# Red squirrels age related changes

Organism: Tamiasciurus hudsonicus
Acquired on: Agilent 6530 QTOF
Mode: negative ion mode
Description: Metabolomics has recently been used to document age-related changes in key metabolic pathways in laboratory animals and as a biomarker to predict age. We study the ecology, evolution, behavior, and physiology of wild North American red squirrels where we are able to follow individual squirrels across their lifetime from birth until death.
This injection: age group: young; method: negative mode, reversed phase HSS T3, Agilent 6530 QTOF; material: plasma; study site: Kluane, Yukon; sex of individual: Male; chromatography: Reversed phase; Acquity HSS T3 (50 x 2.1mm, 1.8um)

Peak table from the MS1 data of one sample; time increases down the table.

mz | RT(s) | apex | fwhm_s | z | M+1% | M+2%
637.359 | 1100 | 3.3e3 | 5 | 1 | 32 | 15
393.184 | 1100 | 2.4e3 | 6 | 1 | 24 | -
669.437 | 1100 | 2.0e3 | 4 | 1 | 40 | -
465.182 | 1100 | 1.9e3 | 5 | 1 | 32 | -
712.298 | 1100 | 1.6e3 | 26 | - | - | -
431.213 | 1101 | 1.8e3 | 5 | - | - | -
416.249 | 1101 | 3.3e3 | 6 | - | - | -
651.338 | 1101 | 2.7e3 | 8 | 1 | 47 | 18
311.222 | 1102 | 2.8e3 | 11 | 1 | 25 | -
541.338 | 1102 | 5.5e3 | 4 | 1 | 37 | -
329.232 | 1102 | 3.4e3 | 6 | - | - | -
531.304 | 1102 | 2.2e3 | 5 | 1 | 40 | 48
375.187 | 1103 | 2.1e3 | 20 | - | - | -
325.201 | 1103 | 6.2e3 | 5 | 1 | 21 | -
671.293 | 1103 | 2.5e3 | 10 | 1 | 50 | -
650.140 | 1105 | 3.8e3 | 6 | 1 | 41 | 43
682.152 | 1105 | 3.7e3 | 5 | 1 | 50 | -
632.173 | 1105 | 2.5e3 | 4 | 1 | 47 | -
658.173 | 1106 | 2.5e3 | 6 | 1 | 40 | -
313.237 | 1107 | 1.5e3 | 6 | 1 | 25 | -
640.229 | 1108 | 1.8e3 | 3 | - | - | -
217.865 | 1108 | 1.6e3 | 43 | - | - | -
572.243 | 1109 | 8.2e3 | 17 | - | - | -
650.259 | 1109 | 5.2e3 | 9 | 1 | 31 | -
219.847 | 1109 | 3.0e3 | 13 | - | - | -
125.873 | 1109 | 1.5e3 | 9 | - | - | -
574.242 | 1109 | 3.8e3 | 17 | 1 | 31 | -
477.251 | 1109 | 2.7e3 | 5 | 1 | 36 | -
215.869 | 1109 | 2.6e3 | 9 | - | - | -
265.851 | 1109 | 1.8e3 | 10 | - | - | -
205.840 | 1110 | 7.2e3 | 8 | 1 | 6 | 87
644.241 | 1110 | 4.8e3 | 15 | 1 | 61 | 24
203.885 | 1110 | 1.5e3 | 9 | - | - | -
164.836 | 1110 | 3.3e3 | 11 | - | - | -
573.246 | 1110 | 3.2e3 | 16 | - | - | -
209.834 | 1111 | 2.6e3 | 9 | - | - | -
259.816 | 1111 | 3.7e3 | 10 | - | - | -
614.210 | 1111 | 3.7e3 | 12 | 1 | 43 | 25
201.889 | 1111 | 2.2e3 | 8 | - | - | -
641.155 | 1111 | 2.0e3 | 6 | 1 | 65 | -
221.843 | 1111 | 1.8e3 | 21 | - | - | -
627.373 | 1111 | 1.5e3 | 5 | 1 | 48 | -
162.839 | 1112 | 9.2e3 | 12 | - | - | -
639.150 | 1112 | 3.1e3 | 6 | - | - | -
269.838 | 1112 | 2.9e3 | 13 | 1 | 11 | 89
317.965 | 1112 | 1.9e3 | 5 | - | - | -
319.961 | 1112 | 1.6e3 | 5 | - | - | -
257.819 | 1112 | 1.0e4 | 11 | - | - | -
160.842 | 1113 | 1.1e4 | 12 | - | - | -
255.822 | 1113 | 1.1e4 | 11 | - | - | -
561.233 | 1113 | 6.1e3 | 5 | 1 | 40 | 9
496.049 | 1113 | 2.8e3 | 4 | - | - | -
201.802 | 1113 | 2.0e3 | 8 | - | - | -
273.207 | 1113 | 2.0e3 | 5 | - | - | -
199.805 | 1113 | 9.3e3 | 7 | - | - | -
494.051 | 1113 | 2.4e3 | 4 | 1 | 30 | -
402.285 | 1114 | 4.2e3 | 6 | 1 | 28 | -
560.067 | 1114 | 1.1e4 | 4 | 1 | 36 | 63
600.039 | 1114 | 5.4e3 | 4 | 1 | 28 | 14
535.128 | 1115 | 1.1e4 | 5 | 1 | 41 | 15
134.893 | 1115 | 2.4e3 | 21 | - | - | -
153.868 | 1115 | 2.1e3 | 8 | - | - | -
893.393 | 1115 | 5.8e3 | 4 | 1 | 42 | 19
229.181 | 1115 | 3.7e3 | 5 | - | - | -
459.201 | 1116 | 2.2e3 | 5 | 1 | 36 | -
565.159 | 1116 | 1.8e3 | 6 | - | - | -
493.163 | 1116 | 3.5e3 | 7 | 1 | 39 | 40
416.251 | 1116 | 1.6e3 | 7 | - | - | -
571.178 | 1117 | 2.1e3 | 6 | - | - | -
544.295 | 1117 | 4.2e3 | 23 | 1 | 32 | -
267.113 | 1118 | 1.6e3 | 7 | - | - | -
640.230 | 1119 | 1.9e3 | 10 | - | - | -
317.212 | 1120 | 4.8e3 | 4 | 1 | 27 | -
651.332 | 1120 | 4.7e3 | 5 | 1 | 42 | 14
216.168 | 1120 | 2.0e3 | 6 | 1 | 17 | -
279.868 | 1121 | 1.6e3 | 6 | - | - | -
201.889 | 1121 | 1.9e3 | 49 | - | - | -
313.238 | 1122 | 5.1e3 | 6 | 1 | 19 | -
270.206 | 1122 | 2.7e3 | 3 | 1 | 18 | -
178.977 | 1122 | 1.7e3 | 47 | - | - | -
279.866 | 1122 | 1.6e3 | 47 | - | - | -
283.155 | 1122 | 1.5e3 | 3 | - | - | -
270.208 | 1123 | 2.1e3 | 6 | - | - | -
233.862 | 1123 | 2.0e3 | 14 | - | - | -
217.865 | 1123 | 1.7e3 | 32 | - | - | -
311.223 | 1124 | 4.4e3 | 12 | - | - | -
419.232 | 1124 | 2.1e3 | 6 | 1 | 22 | -
333.198 | 1125 | 4.8e3 | 5 | 1 | 27 | -
140.986 | 1125 | 2.2e3 | 85 | - | - | -
531.308 | 1125 | 2.0e3 | 5 | 1 | 36 | 33
545.297 | 1125 | 1.5e3 | 9 | - | - | -
541.338 | 1126 | 4.8e3 | 5 | 1 | 35 | 10
433.190 | 1126 | 2.6e3 | 4 | 1 | 24 | -
241.180 | 1127 | 2.3e3 | 6 | 1 | 18 | -
190.928 | 1128 | 1.7e3 | 45 | - | - | -
242.949 | 1128 | 1.6e3 | 4 | - | - | -
416.249 | 1128 | 2.3e3 | 6 | 1 | 43 | -
349.204 | 1129 | 2.9e3 | 9 | 1 | 32 | -
497.272 | 1130 | 2.9e3 | 9 | 1 | 38 | 25
239.166 | 1130 | 1.7e3 | 5 | - | - | -
134.864 | 1130 | 1.5e3 | 13 | - | - | -
479.193 | 1131 | 1.6e3 | 5 | - | - | -
327.218 | 1131 | 5.9e3 | 6 | 1 | 19 | -
351.218 | 1132 | 5.5e3 | 5 | 1 | 21 | 10
343.249 | 1132 | 4.2e3 | 7 | 1 | 26 | -
401.196 | 1133 | 2.7e3 | 6 | - | - | -
134.889 | 1133 | 2.3e3 | 3 | - | - | -
627.375 | 1134 | 7.4e3 | 5 | 1 | 33 | 9
379.214 | 1134 | 4.3e3 | 5 | 1 | 20 | -
233.863 | 1134 | 1.5e3 | 7 | - | - | -
413.216 | 1135 | 1.5e3 | 10 | 1 | 39 | -
248.961 | 1135 | 1.5e3 | 20 | - | - | -
311.223 | 1136 | 4.3e3 | 6 | 1 | 21 | -
635.343 | 1136 | 1.8e3 | 7 | - | - | -
213.149 | 1137 | 2.0e3 | 5 | - | - | -
331.248 | 1138 | 3.4e3 | 5 | - | - | -
134.892 | 1138 | 2.4e3 | 17 | - | - | -
646.342 | 1139 | 4.1e3 | 6 | 1 | 33 | 11
636.317 | 1139 | 2.4e3 | 5 | - | - | -
303.066 | 1141 | 1.6e3 | 5 | - | - | -
475.285 | 1141 | 9.7e3 | 5 | 1 | 29 | -
242.948 | 1141 | 1.9e3 | 8 | - | - | -
497.267 | 1141 | 1.8e3 | 4 | 1 | 30 | -
417.230 | 1142 | 2.5e3 | 6 | 1 | 29 | -
266.104 | 1142 | 2.4e3 | 6 | 1 | 19 | -
315.194 | 1142 | 2.0e3 | 4 | - | - | -
403.306 | 1143 | 2.1e3 | 5 | 1 | 29 | -
639.374 | 1143 | 2.5e3 | 4 | 1 | 51 | -
351.251 | 1144 | 4.1e3 | 4 | 1 | 24 | -
609.346 | 1144 | 2.0e3 | 4 | 1 | 43 | -
531.309 | 1144 | 7.8e3 | 5 | 1 | 40 | 45
433.188 | 1144 | 3.1e3 | 5 | 1 | 28 | -
627.287 | 1144 | 1.7e3 | 5 | 1 | 45 | -
241.180 | 1145 | 2.8e3 | 8 | 1 | 25 | -
331.249 | 1146 | 5.0e3 | 5 | 1 | 26 | -
371.208 | 1146 | 9.8e3 | 5 | 1 | 24 | 8
173.926 | 1147 | 1.5e3 | 50 | - | - | -
464.301 | 1147 | 2.7e3 | 5 | 1 | 37 | -
401.200 | 1147 | 1.9e3 | 9 | - | - | -
233.861 | 1149 | 1.7e3 | 34 | - | - | -
174.955 | 1149 | 7.0e3 | 151 | - | - | -
447.332 | 1149 | 1.7e3 | 5 | 1 | 31 | -
180.973 | 1150 | 2.5e3 | 49 | - | - | -
242.945 | 1150 | 2.0e3 | 22 | - | - | -
248.960 | 1150 | 1.6e3 | 44 | - | - | -
134.892 | 1151 | 2.6e3 | 13 | - | - | -
102.956 | 1151 | 2.3e3 | 42 | - | - | -
164.926 | 1151 | 2.0e3 | 45 | - | - | -
299.165 | 1151 | 2.7e3 | 6 | 1 | 24 | -
452.301 | 1152 | 8.4e3 | 4 | 1 | 26 | -
625.359 | 1152 | 1.7e3 | 21 | - | - | -
442.273 | 1152 | 1.9e3 | 5 | - | - | -
269.839 | 1152 | 1.7e3 | 16 | - | - | -
387.285 | 1153 | 3.2e3 | 5 | - | - | -
401.197 | 1153 | 2.7e3 | 5 | - | - | -
379.216 | 1153 | 2.5e3 | 7 | 1 | 23 | -
343.248 | 1154 | 3.6e3 | 12 | 1 | 23 | -
479.266 | 1155 | 1.5e3 | 6 | - | - | -
347.221 | 1155 | 1.5e3 | 5 | - | - | -
351.215 | 1156 | 2.1e3 | 5 | - | - | -
493.242 | 1156 | 1.9e3 | 9 | 1 | 36 | -
134.864 | 1156 | 1.6e3 | 6 | - | - | -
435.202 | 1156 | 6.9e3 | 6 | 1 | 29 | -
439.195 | 1157 | 2.1e3 | 4 | 1 | 26 | -
239.067 | 1158 | 5.5e3 | 5 | 1 | 12 | -
219.848 | 1158 | 1.5e3 | 19 | - | - | -
489.344 | 1159 | 5.0e3 | 4 | 1 | 31 | -
383.187 | 1159 | 2.2e3 | 5 | - | - | -
381.227 | 1159 | 2.8e3 | 6 | - | - | -
331.249 | 1160 | 4.9e3 | 4 | 1 | 21 | -
279.157 | 1161 | 1.5e3 | 4 | - | - | -
257.176 | 1161 | 9.5e3 | 5 | 1 | 17 | -
134.888 | 1161 | 2.3e3 | 6 | - | - | -
484.289 | 1163 | 5.6e3 | 5 | 1 | 34 | -
474.255 | 1163 | 3.9e3 | 4 | - | - | -
452.278 | 1164 | 6.0e3 | 5 | 1 | 25 | 36
541.166 | 1164 | 3.5e3 | 4 | 1 | 45 | 68
516.228 | 1164 | 2.1e3 | 5 | - | - | -
399.203 | 1164 | 5.9e3 | 10 | - | - | -
573.193 | 1165 | 4.7e3 | 6 | 1 | 30 | -
459.201 | 1165 | 2.1e3 | 6 | - | - | -
604.326 | 1165 | 2.0e3 | 10 | 1 | 41 | -
563.164 | 1165 | 1.9e3 | 7 | 1 | 45 | -
495.177 | 1165 | 9.9e3 | 6 | 1 | 26 | 36
567.176 | 1165 | 2.8e3 | 6 | 1 | 46 | -
475.195 | 1166 | 9.6e3 | 6 | 1 | 23 | -
537.145 | 1166 | 7.7e3 | 6 | 1 | 36 | 18
965.409 | 1166 | 1.7e3 | 4 | 1 | 69 | -
282.098 | 1166 | 3.7e3 | 5 | 1 | 15 | -
400.205 | 1166 | 1.5e3 | 10 | - | - | -
775.404 | 1167 | 2.5e3 | 4 | 1 | 42 | -
351.216 | 1167 | 1.7e3 | 7 | - | - | -
241.180 | 1167 | 1.6e3 | 6 | - | - | -
551.322 | 1167 | 1.7e3 | 5 | - | - | -
445.159 | 1167 | 1.6e3 | 4 | - | - | -
373.161 | 1168 | 1.8e3 | 5 | - | - | -
383.186 | 1168 | 6.8e3 | 5 | 1 | 29 | -
411.189 | 1168 | 1.8e3 | 4 | 1 | 31 | -
451.173 | 1168 | 1.7e3 | 3 | - | - | -
369.185 | 1169 | 4.8e3 | 6 | 1 | 22 | 37
341.199 | 1169 | 1.9e3 | 4 | - | - | -
385.257 | 1169 | 1.6e3 | 10 | 1 | 38 | -
391.169 | 1169 | 1.6e3 | 4 | - | - | -
369.183 | 1170 | 4.9e3 | 5 | 1 | 22 | -
401.196 | 1170 | 4.0e3 | 5 | 1 | 30 | -
341.196 | 1170 | 2.1e3 | 5 | - | - | -
628.315 | 1170 | 1.8e3 | 4 | - | - | -
430.282 | 1171 | 5.1e3 | 10 | - | - | -
431.278 | 1172 | 1.6e3 | 7 | - | - | -
627.375 | 1172 | 1.5e3 | 5 | - | - | -
583.313 | 1172 | 7.0e3 | 5 | 1 | 37 | 10
463.208 | 1172 | 2.8e3 | 11 | 1 | 34 | -
627.370 | 1173 | 1.7e3 | 7 | - | - | -
625.359 | 1174 | 2.7e3 | 6 | 1 | 36 | -
349.218 | 1174 | 1.8e3 | 6 | - | - | -
556.326 | 1174 | 6.2e3 | 5 | 1 | 32 | 10
313.238 | 1175 | 6.5e3 | 11 | - | - | -
431.211 | 1175 | 2.1e3 | 6 | 1 | 32 | -
465.180 | 1175 | 1.4e3 | 4 | 1 | 26 | -
403.211 | 1175 | 7.2e3 | 5 | 1 | 27 | -
371.198 | 1175 | 3.3e3 | 6 | 1 | 21 | -
381.227 | 1175 | 2.7e3 | 5 | 1 | 26 | -
393.183 | 1175 | 2.7e3 | 6 | 1 | 25 | 44
471.200 | 1175 | 1.8e3 | 4 | - | - | -
403.299 | 1175 | 1.5e3 | 3 | - | - | -
311.223 | 1176 | 1.0e4 | 6 | 1 | 20 | -
637.359 | 1176 | 3.3e3 | 5 | 1 | 45 | 18
347.217 | 1176 | 2.5e3 | 6 | - | - | -
317.213 | 1177 | 3.5e3 | 5 | - | - | -
215.165 | 1177 | 8.2e3 | 5 | 1 | 15 | -
315.251 | 1177 | 3.8e3 | 4 | 1 | 23 | -
301.202 | 1178 | 4.4e3 | 5 | 1 | 17 | -
309.206 | 1179 | 1.8e3 | 10 | - | - | -
233.861 | 1179 | 1.7e3 | 33 | - | - | -
418.264 | 1180 | 2.1e3 | 4 | 1 | 37 | -
578.313 | 1180 | 1.9e3 | 5 | 1 | 43 | -
418.261 | 1181 | 1.9e3 | 6 | 1 | 41 | -
611.376 | 1181 | 2.1e3 | 5 | 1 | 44 | -
287.221 | 1182 | 2.6e3 | 4 | 1 | 21 | -
995.658 | 1182 | 1.6e3 | 4 | 1 | 66 | 56
132.868 | 1182 | 1.5e3 | 103 | - | - | -
594.349 | 1182 | 1.9e3 | 5 | 1 | 52 | -
797.556 | 1183 | 1.8e3 | 4 | 1 | 60 | -
359.210 | 1184 | 4.1e3 | 6 | - | - | -
453.185 | 1184 | 1.9e3 | 6 | - | - | -
241.181 | 1184 | 1.6e3 | 9 | 1 | 19 | -
349.226 | 1184 | 1.5e3 | 3 | - | - | -
371.205 | 1184 | 1.5e3 | 18 | - | - | -
365.229 | 1184 | 1.5e3 | 7 | 1 | 35 | -
385.201 | 1185 | 8.0e3 | 5 | 1 | 23 | 8
626.310 | 1185 | 2.6e3 | 6 | - | - | -
436.111 | 1185 | 1.5e3 | 5 | - | - | -
447.177 | 1186 | 1.6e3 | 9 | - | - | -
627.355 | 1186 | 1.5e3 | 6 | - | - | -
592.370 | 1186 | 2.4e3 | 5 | 1 | 32 | -
514.287 | 1187 | 1.5e3 | 13 | - | - | -
523.327 | 1187 | 3.8e3 | 5 | 1 | 34 | -
375.201 | 1188 | 6.9e3 | 8 | 1 | 22 | -
513.297 | 1188 | 1.6e3 | 5 | - | - | -
315.199 | 1188 | 3.5e3 | 5 | 1 | 25 | -
349.235 | 1188 | 2.8e3 | 3 | - | - | -
175.022 | 1188 | 2.0e3 | 17 | - | - | -
479.192 | 1189 | 3.5e3 | 6 | - | - | -
469.164 | 1189 | 1.6e3 | 4 | - | - | -
257.820 | 1190 | 1.9e3 | 31 | - | - | -
401.194 | 1190 | 1.7e3 | 5 | - | - | -
507.259 | 1190 | 1.5e3 | 8 | - | - | -
233.154 | 1191 | 5.5e3 | 5 | 1 | 15 | -
229.147 | 1191 | 1.5e3 | 4 | - | - | -
395.209 | 1192 | 1.9e3 | 10 | 1 | 28 | -
349.224 | 1192 | 1.9e3 | 9 | - | - | -
417.322 | 1192 | 7.6e3 | 4 | 1 | 34 | -
313.238 | 1192 | 7.1e3 | 11 | 1 | 22 | -
239.165 | 1192 | 6.8e3 | 5 | 1 | 13 | -
119.908 | 1192 | 1.8e3 | 72 | - | - | -
287.223 | 1193 | 1.9e3 | 10 | - | - | -
578.310 | 1193 | 1.6e3 | 6 | 1 | 33 | -
626.311 | 1193 | 2.5e3 | 6 | 1 | 45 | 23
347.209 | 1193 | 1.6e3 | 4 | - | - | -
419.246 | 1194 | 2.4e3 | 6 | - | - | -
385.258 | 1196 | 1.6e3 | 7 | 1 | 25 | -
267.196 | 1197 | 5.5e3 | 5 | 1 | 18 | -
327.219 | 1197 | 1.9e3 | 10 | 1 | 29 | -
248.959 | 1197 | 1.7e3 | 8 | - | - | -
941.510 | 1198 | 3.1e3 | 5 | 1 | 56 | 20
621.364 | 1198 | 6.7e3 | 5 | 1 | 41 | -
241.180 | 1198 | 2.6e3 | 5 | 1 | 21 | -
433.259 | 1198 | 1.9e3 | 4 | 1 | 37 | -
277.179 | 1199 | 8.6e3 | 5 | 1 | 20 | -
288.620 | 1199 | 3.5e3 | 102 | - | - | -
419.256 | 1199 | 2.7e3 | 4 | 1 | 38 | -
580.324 | 1199 | 2.6e3 | 5 | 1 | 34 | -
418.262 | 1200 | 5.7e3 | 5 | - | - | -
134.892 | 1200 | 2.9e3 | 36 | - | - | -
359.207 | 1200 | 2.0e3 | 6 | - | - | -
110.976 | 1201 | 1.7e3 | 166 | - | - | -
363.219 | 1201 | 1.6e3 | 4 | 1 | 35 | -
347.207 | 1201 | 7.8e3 | 6 | 1 | 23 | -
604.203 | 1202 | 4.5e3 | 6 | 1 | 41 | 64
651.483 | 1202 | 4.2e3 | 3 | 1 | 43 | -
640.180 | 1202 | 2.5e3 | 6 | 1 | 39 | 107
624.261 | 1202 | 2.0e3 | 5 | - | - | -
315.250 | 1202 | 1.7e3 | 7 | - | - | -
533.368 | 1202 | 1.5e3 | 4 | - | - | -
611.291 | 1202 | 2.3e3 | 6 | 1 | 46 | -
134.890 | 1203 | 2.7e3 | 9 | - | - | -
542.333 | 1203 | 2.1e3 | 6 | 1 | 42 | -
495.260 | 1204 | 5.8e3 | 5 | 1 | 39 | 11
242.947 | 1205 | 1.7e3 | 48 | - | - | -
257.819 | 1207 | 2.3e3 | 18 | - | - | -
371.207 | 1208 | 2.3e3 | 5 | - | - | -
397.223 | 1208 | 1.8e3 | 5 | 1 | 26 | -
309.207 | 1209 | 7.6e3 | 5 | 1 | 20 | -
215.869 | 1209 | 2.0e3 | 18 | - | - | -
269.839 | 1209 | 1.6e3 | 20 | - | - | -
430.317 | 1210 | 7.1e3 | 5 | 1 | 28 | 7
207.836 | 1210 | 3.6e3 | 20 | - | - | -
269.837 | 1210 | 1.7e3 | 9 | - | - | -
205.840 | 1211 | 3.9e3 | 20 | - | - | -
255.822 | 1211 | 2.2e3 | 19 | - | - | -
129.936 | 1211 | 1.9e3 | 33 | - | - | -
217.865 | 1211 | 1.6e3 | 17 | - | - | -
279.867 | 1211 | 1.5e3 | 19 | - | - | -
556.249 | 1211 | 6.1e3 | 13 | 1 | 35 | 40
628.248 | 1211 | 2.2e3 | 13 | - | - | -
437.220 | 1212 | 4.9e3 | 6 | 1 | 25 | -
634.265 | 1212 | 3.3e3 | 14 | 1 | 42 | 15
233.861 | 1212 | 1.7e3 | 18 | - | - | -
257.176 | 1212 | 4.1e3 | 4 | 1 | 22 | -
162.839 | 1212 | 2.6e3 | 45 | - | - | -
624.237 | 1213 | 1.7e3 | 12 | - | - | -
598.214 | 1213 | 1.6e3 | 10 | - | - | -
201.889 | 1213 | 1.9e3 | 19 | - | - | -
277.145 | 1214 | 9.9e3 | 5 | 1 | 22 | -
335.223 | 1214 | 8.7e3 | 5 | 1 | 23 | -
391.282 | 1214 | 1.5e3 | 6 | - | - | -
436.089 | 1215 | 2.9e3 | 5 | - | - | -
438.089 | 1215 | 2.1e3 | 6 | - | - | -
349.217 | 1215 | 1.5e3 | 5 | - | - | -
371.197 | 1215 | 1.5e3 | 6 | - | - | -
347.200 | 1215 | 4.3e3 | 6 | 1 | 23 | -
379.212 | 1215 | 3.6e3 | 4 | 1 | 24 | -
163.897 | 1217 | 2.4e3 | 57 | - | - | -
173.926 | 1217 | 1.8e3 | 98 | - | - | -
134.893 | 1218 | 3.0e3 | 65 | - | - | -
471.256 | 1218 | 2.7e3 | 6 | - | - | -
243.196 | 1219 | 5.0e3 | 4 | 1 | 20 | -
164.925 | 1219 | 1.7e3 | 6 | - | - | -
267.196 | 1219 | 1.6e3 | 9 | 1 | 18 | -
347.205 | 1219 | 1.5e3 | 5 | - | - | -
379.237 | 1220 | 2.3e3 | 4 | 1 | 35 | -
215.165 | 1220 | 2.7e3 | 5 | - | - | -
413.219 | 1221 | 6.1e3 | 7 | 1 | 26 | 9
469.205 | 1221 | 1.9e3 | 6 | - | - | -
401.233 | 1221 | 6.0e3 | 5 | 1 | 30 | 11
383.187 | 1221 | 2.2e3 | 5 | - | - | -
283.191 | 1222 | 4.5e3 | 4 | 1 | 21 | 13
679.368 | 1222 | 2.4e3 | 5 | 1 | 45 | -
397.223 | 1223 | 6.8e3 | 4 | 1 | 18 | 7
447.259 | 1223 | 2.4e3 | 5 | 1 | 30 | -
160.842 | 1224 | 2.9e3 | 37 | - | - | -
607.351 | 1224 | 1.6e3 | 19 | - | - | -
421.200 | 1225 | 5.2e3 | 5 | 1 | 19 | 35
443.182 | 1225 | 5.1e3 | 5 | 1 | 23 | 37
678.370 | 1225 | 3.8e3 | 10 | - | - | -
521.201 | 1225 | 3.0e3 | 5 | - | - | -
485.150 | 1225 | 2.4e3 | 5 | 1 | 42 | -
771.454 | 1225 | 7.3e3 | 4 | 1 | 41 | 13
454.214 | 1225 | 3.0e3 | 6 | - | - | -
521.196 | 1225 | 2.7e3 | 4 | 1 | 28 | -
793.436 | 1225 | 2.2e3 | 4 | - | - | -
515.181 | 1225 | 1.8e3 | 7 | - | - | -
405.114 | 1226 | 3.8e3 | 5 | 1 | 31 | -
449.217 | 1226 | 3.5e3 | 5 | 1 | 25 | -
609.364 | 1226 | 2.7e3 | 15 | - | - | -
481.279 | 1226 | 1.5e3 | 7 | 1 | 35 | -
221.154 | 1227 | 4.5e3 | 5 | 1 | 22 | -
315.197 | 1228 | 9.9e3 | 5 | 1 | 22 | -
293.176 | 1228 | 1.7e3 | 5 | - | - | -
313.238 | 1230 | 1.1e4 | 11 | 1 | 21 | -
525.343 | 1230 | 1.8e3 | 7 | 1 | 37 | -
511.283 | 1230 | 1.5e3 | 5 | 1 | 33 | -
475.306 | 1231 | 6.5e3 | 4 | 1 | 36 | -
349.235 | 1231 | 4.9e3 | 12 | - | - | -
497.148 | 1231 | 1.6e3 | 6 | - | - | -
533.202 | 1232 | 2.8e3 | 3 | 1 | 24 | -
612.316 | 1232 | 1.7e3 | 7 | 1 | 48 | -
279.197 | 1232 | 5.0e3 | 5 | 1 | 16 | -
455.183 | 1232 | 4.9e3 | 5 | 1 | 24 | 34
795.453 | 1232 | 3.9e3 | 4 | 1 | 56 | 21
817.436 | 1232 | 1.9e3 | 3 | 1 | 41 | -
497.152 | 1232 | 1.7e3 | 5 | 1 | 36 | -
527.182 | 1232 | 1.5e3 | 4 | - | - | -
433.201 | 1233 | 4.5e3 | 5 | 1 | 27 | 42
627.374 | 1234 | 2.6e3 | 6 | 1 | 31 | -
333.204 | 1235 | 2.7e3 | 5 | 1 | 31 | -
475.269 | 1236 | 8.8e3 | 4 | - | - | -
815.568 | 1236 | 2.6e3 | 4 | 1 | 66 | 17
543.258 | 1236 | 2.0e3 | 4 | - | - | -
467.239 | 1236 | 1.6e3 | 3 | - | - | -
